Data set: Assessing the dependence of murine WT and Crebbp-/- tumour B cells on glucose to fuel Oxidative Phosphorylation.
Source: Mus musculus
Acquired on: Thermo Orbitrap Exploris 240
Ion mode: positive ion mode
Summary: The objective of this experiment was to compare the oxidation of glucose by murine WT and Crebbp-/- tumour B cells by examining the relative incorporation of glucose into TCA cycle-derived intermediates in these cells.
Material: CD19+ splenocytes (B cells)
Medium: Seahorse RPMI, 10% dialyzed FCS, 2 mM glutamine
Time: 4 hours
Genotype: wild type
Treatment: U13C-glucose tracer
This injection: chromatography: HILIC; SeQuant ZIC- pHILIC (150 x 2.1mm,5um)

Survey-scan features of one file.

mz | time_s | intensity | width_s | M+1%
339.621 | 881 | 7.0e4 | 16 | -
216.066 | 881 | 6.4e4 | 132 | -
220.888 | 882 | 4.5e4 | 18 | -
100.078 | 883 | 4.5e4 | 10 | -
356.006 | 884 | 1.1e5 | 60 | -
218.896 | 884 | 4.6e4 | 34 | -
162.929 | 885 | 3.5e5 | 13 | -
296.926 | 885 | 1.1e5 | 30 | -
186.944 | 885 | 6.0e4 | 24 | -
238.898 | 886 | 8.1e4 | 24 | -
234.918 | 887 | 4.7e5 | 8 | -
235.080 | 887 | 2.5e5 | 167 | -
212.090 | 887 | 2.3e5 | 10 | -
218.949 | 887 | 1.0e5 | 21 | -
212.109 | 887 | 4.2e4 | 18 | -
376.018 | 887 | 4.2e4 | 24 | -
260.880 | 888 | 9.5e4 | 19 | -
144.927 | 888 | 6.7e4 | 22 | -
280.911 | 888 | 5.2e4 | 14 | -
136.950 | 889 | 9.5e4 | 29 | -
362.898 | 889 | 9.0e4 | 15 | -
263.146 | 889 | 5.6e4 | 54 | -
164.930 | 890 | 2.5e5 | 21 | -
226.937 | 890 | 5.6e4 | 13 | -
828.090 | 890 | 4.9e4 | 23 | -
368.841 | 890 | 4.5e4 | 17 | -
202.922 | 891 | 5.6e5 | 21 | -
296.052 | 891 | 1.5e5 | 21 | -
362.023 | 891 | 1.0e5 | 16 | -
334.865 | 891 | 8.2e4 | 10 | -
250.892 | 891 | 7.5e4 | 12 | -
326.852 | 891 | 6.4e4 | 15 | -
434.812 | 891 | 4.2e4 | 16 | -
424.024 | 891 | 4.2e4 | 8 | -
268.893 | 892 | 4.5e5 | 15 | -
186.912 | 892 | 2.1e5 | 15 | -
140.972 | 892 | 7.9e4 | 14 | -
292.908 | 892 | 5.4e4 | 11 | -
284.921 | 892 | 5.4e4 | 14 | -
306.903 | 892 | 4.4e4 | 11 | -
308.886 | 893 | 3.1e5 | 12 | -
226.904 | 893 | 2.1e5 | 11 | -
484.896 | 893 | 1.5e5 | 10 | -
402.016 | 893 | 8.0e4 | 11 | -
206.943 | 893 | 6.9e4 | 14 | -
242.914 | 893 | 6.6e4 | 17 | -
290.884 | 893 | 5.7e4 | 11 | -
358.880 | 893 | 4.3e4 | 8 | -
374.858 | 893 | 2.5e5 | 10 | -
266.897 | 893 | 1.5e5 | 9 | -
414.850 | 893 | 1.3e5 | 10 | -
546.794 | 893 | 1.3e5 | 8 | -
440.830 | 893 | 1.3e5 | 8 | -
480.822 | 893 | 1.3e5 | 9 | -
312.908 | 893 | 8.9e4 | 9 | -
352.876 | 893 | 5.4e4 | 9 | -
378.879 | 894 | 9.5e4 | 8 | -
286.928 | 894 | 9.3e4 | 7 | -
652.758 | 894 | 6.9e4 | 7 | -
460.841 | 894 | 5.5e4 | 8 | -
630.776 | 894 | 5.3e4 | 8 | -
418.848 | 894 | 4.5e4 | 10 | -
524.812 | 894 | 4.3e4 | 9 | -
98.071 | 895 | 1.5e5 | 4 | -
85.076 | 895 | 7.8e4 | 5 | -
444.851 | 895 | 7.4e4 | 7 | -
586.786 | 895 | 5.8e4 | 10 | -
690.807 | 895 | 4.7e4 | 9 | -
72.081 | 895 | 4.3e4 | 99 | -
484.844 | 895 | 4.1e4 | 9 | -
777.796 | 896 | 4.2e4 | 4 | -
100.078 | 899 | 4.5e4 | 8 | -
582.273 | 900 | 1.2e5 | 25 | 27
886.768 | 900 | 4.4e4 | 8 | -
133.079 | 901 | 5.1e4 | 21 | -
316.188 | 902 | 6.4e4 | 15 | -
168.940 | 903 | 1.3e5 | 12 | -
274.899 | 904 | 1.6e5 | 6 | -
222.149 | 904 | 4.3e4 | 7 | -
256.059 | 905 | 1.1e5 | 25 | -
740.786 | 905 | 8.1e4 | 19 | -
128.950 | 906 | 5.2e5 | 6 | -
128.949 | 906 | 1.6e5 | 10 | -
340.868 | 906 | 1.2e5 | 6 | -
706.341 | 906 | 7.4e4 | 13 | -
318.887 | 906 | 7.4e4 | 6 | -
530.817 | 906 | 5.6e4 | 7 | -
212.033 | 906 | 7.0e5 | 13 | -
780.803 | 906 | 4.1e5 | 13 | 12
234.911 | 906 | 4.0e5 | 4 | -
559.856 | 906 | 2.1e5 | 9 | -
180.964 | 906 | 1.4e5 | 20 | -
572.852 | 906 | 1.4e5 | 11 | -
510.851 | 906 | 1.4e5 | 11 | -
102.974 | 906 | 1.2e5 | 10 | -
781.305 | 906 | 1.1e5 | 16 | -
88.979 | 906 | 1.1e5 | 6 | -
528.856 | 906 | 1.1e5 | 11 | -
128.946 | 906 | 8.6e4 | 10 | -
656.803 | 906 | 8.5e4 | 14 | -
334.865 | 906 | 7.6e4 | 14 | -
234.899 | 906 | 6.0e4 | 4 | -
654.812 | 906 | 5.8e4 | 11 | -
865.788 | 906 | 5.2e4 | 17 | -
358.919 | 907 | 6.8e5 | 13 | 10
674.839 | 907 | 5.8e5 | 10 | -
791.794 | 907 | 3.3e5 | 7 | -
590.856 | 907 | 2.1e5 | 11 | 37
729.794 | 907 | 1.7e5 | 6 | -
252.025 | 907 | 1.2e5 | 10 | -
870.704 | 907 | 1.0e5 | 10 | -
855.767 | 907 | 9.9e4 | 12 | -
168.096 | 907 | 8.1e4 | 196 | -
790.324 | 907 | 6.6e4 | 13 | -
486.828 | 907 | 6.5e4 | 13 | -
622.359 | 907 | 6.2e4 | 8 | -
98.311 | 907 | 5.8e4 | 10 | -
625.789 | 907 | 5.6e4 | 6 | -
624.331 | 907 | 5.0e4 | 6 | -
750.305 | 907 | 4.4e4 | 16 | -
128.943 | 907 | 4.3e4 | 15 | -
592.805 | 908 | 6.7e5 | 10 | 8
658.775 | 908 | 6.4e5 | 10 | -
727.821 | 908 | 6.4e5 | 10 | 17
853.795 | 908 | 6.3e5 | 11 | 16
760.794 | 908 | 6.2e5 | 11 | 12
685.830 | 908 | 5.7e5 | 9 | 13
720.776 | 908 | 5.1e5 | 9 | -
782.776 | 908 | 4.1e5 | 11 | -
601.848 | 908 | 3.8e5 | 8 | 15
623.830 | 908 | 3.1e5 | 8 | -
895.786 | 908 | 2.8e5 | 11 | -
804.758 | 908 | 2.7e5 | 11 | -
764.740 | 908 | 2.4e5 | 10 | -
826.740 | 908 | 1.9e5 | 6 | -
550.838 | 908 | 1.9e5 | 7 | -
759.323 | 908 | 1.8e5 | 12 | 50
718.803 | 908 | 1.8e5 | 15 | -
739.314 | 908 | 1.3e5 | 8 | 145
75.201 | 908 | 1.1e5 | 8 | -
541.820 | 908 | 1.1e5 | 10 | -
633.350 | 908 | 1.1e5 | 12 | -
497.856 | 908 | 1.1e5 | 8 | -
644.340 | 908 | 9.7e4 | 6 | 92
85.221 | 908 | 9.3e4 | 8 | -
792.296 | 908 | 9.2e4 | 6 | -
292.921 | 908 | 8.3e4 | 12 | -
611.185 | 908 | 8.2e4 | 21 | -
316.921 | 908 | 8.0e4 | 5 | -
866.758 | 908 | 7.9e4 | 12 | -
292.876 | 908 | 7.4e4 | 11 | -
442.875 | 908 | 6.2e4 | 7 | -
824.767 | 908 | 5.2e4 | 8 | -
212.936 | 909 | 7.2e5 | 14 | -
811.804 | 909 | 6.0e5 | 12 | 16
398.885 | 909 | 5.7e5 | 9 | -
862.813 | 909 | 4.9e5 | 10 | 19
420.867 | 909 | 3.7e5 | 9 | -
707.812 | 909 | 3.4e5 | 10 | -
864.786 | 909 | 3.4e5 | 8 | -
106.972 | 909 | 3.3e5 | 16 | -
612.839 | 909 | 3.3e5 | 8 | -
873.804 | 909 | 3.1e5 | 6 | -
665.821 | 909 | 2.5e5 | 11 | -
831.813 | 909 | 2.4e5 | 9 | -
812.305 | 909 | 2.1e5 | 5 | -
854.296 | 909 | 2.1e5 | 7 | -
70.317 | 909 | 2.1e5 | 10 | -
801.314 | 909 | 2.1e5 | 6 | -
698.768 | 909 | 1.9e5 | 9 | -
844.777 | 909 | 1.8e5 | 11 | -
823.296 | 909 | 1.5e5 | 6 | 103
72.759 | 909 | 1.4e5 | 7 | -
748.332 | 909 | 1.2e5 | 5 | 55
896.288 | 909 | 1.1e5 | 12 | -
554.815 | 909 | 1.1e5 | 8 | -
771.785 | 909 | 1.1e5 | 12 | -
813.776 | 909 | 1.1e5 | 13 | -
250.949 | 909 | 1.0e5 | 9 | -
519.838 | 909 | 9.1e4 | 10 | -
250.178 | 909 | 7.6e4 | 31 | -
731.753 | 909 | 6.9e4 | 15 | -
834.287 | 909 | 6.9e4 | 8 | 58
82.090 | 909 | 6.3e4 | 12 | -
332.869 | 909 | 6.2e4 | 14 | -
79.725 | 909 | 6.1e4 | 10 | -
866.732 | 909 | 5.6e4 | 9 | -
77.644 | 909 | 5.0e4 | 11 | -
314.903 | 910 | 6.9e5 | 11 | -
643.839 | 910 | 5.5e5 | 9 | 16
442.901 | 910 | 5.1e5 | 11 | -
747.830 | 910 | 3.8e5 | 6 | 17
274.901 | 910 | 3.2e5 | 12 | -
789.822 | 910 | 3.1e5 | 9 | -
581.838 | 910 | 2.7e5 | 10 | -
354.896 | 910 | 2.0e5 | 11 | -
843.305 | 910 | 1.9e5 | 12 | -
603.821 | 910 | 1.8e5 | 5 | -
79.648 | 910 | 1.7e5 | 10 | -
770.314 | 910 | 1.6e5 | 11 | 65
